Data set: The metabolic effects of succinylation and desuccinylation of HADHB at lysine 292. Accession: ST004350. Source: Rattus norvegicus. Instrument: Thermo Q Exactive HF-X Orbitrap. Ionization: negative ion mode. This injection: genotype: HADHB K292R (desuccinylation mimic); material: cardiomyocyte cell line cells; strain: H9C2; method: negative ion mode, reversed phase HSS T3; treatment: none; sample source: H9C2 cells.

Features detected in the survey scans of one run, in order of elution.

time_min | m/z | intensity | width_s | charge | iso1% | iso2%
3.50 | 797.431 | 6.4e5 | 5 | 2 | 107 | -
3.50 | 305.160 | 4.6e5 | 14 | - | - | -
3.50 | 632.326 | 4.3e5 | 5 | - | - | -
3.50 | 83.035 | 4.2e5 | 25 | - | - | -
3.50 | 787.930 | 4.0e5 | 5 | - | - | -
3.50 | 291.144 | 3.4e5 | 15 | - | - | -
3.51 | 449.077 | 1.1e6 | 8 | - | - | -
3.51 | 863.467 | 6.9e5 | 5 | 2 | 115 | -
3.51 | 508.145 | 5.2e5 | 10 | - | - | -
3.51 | 329.094 | 4.6e5 | 10 | - | - | -
3.51 | 137.060 | 4.2e5 | 26 | - | - | -
3.53 | 351.100 | 2.6e6 | 8 | - | - | -
3.53 | 638.317 | 1.7e6 | 5 | 2 | 64 | -
3.53 | 706.390 | 8.3e5 | 8 | 2 | 108 | -
3.53 | 146.965 | 5.9e5 | 77 | - | - | -
3.53 | 187.166 | 3.7e5 | 32 | - | - | -
3.53 | 168.835 | 3.5e5 | 8 | - | - | -
3.54 | 373.082 | 1.0e6 | 10 | 1 | 27 | -
3.54 | 409.060 | 3.4e5 | 6 | - | - | -
3.55 | 199.097 | 4.1e6 | 8 | 1 | 11 | -
3.55 | 602.797 | 2.2e6 | 5 | 2 | 62 | -
3.55 | 273.124 | 7.9e5 | 10 | - | - | -
3.55 | 775.426 | 6.7e5 | 5 | 2 | 95 | -
3.55 | 164.035 | 6.4e5 | 12 | - | - | -
3.55 | 156.029 | 3.8e5 | 50 | - | - | -
3.55 | 313.457 | 3.8e5 | 35 | - | - | -
3.56 | 308.115 | 4.6e6 | 10 | - | - | -
3.56 | 171.065 | 4.2e6 | 11 | 1 | 8 | -
3.56 | 309.105 | 1.1e6 | 11 | - | - | -
3.56 | 352.105 | 4.8e5 | 8 | - | - | -
3.56 | 471.060 | 4.1e5 | 11 | - | - | -
3.58 | 127.076 | 1.3e6 | 11 | - | - | -
3.58 | 245.048 | 1.3e6 | 14 | - | - | -
3.58 | 414.079 | 9.7e5 | 5 | - | - | -
3.58 | 179.070 | 7.6e5 | 8 | - | - | -
3.58 | 255.052 | 5.8e5 | 5 | - | - | -
3.59 | 111.080 | 7.9e5 | 11 | - | - | -
3.59 | 206.082 | 5.3e5 | 6 | - | - | -
3.59 | 357.121 | 4.2e5 | 6 | - | - | -
3.60 | 441.083 | 1.1e6 | 6 | 1 | 30 | -
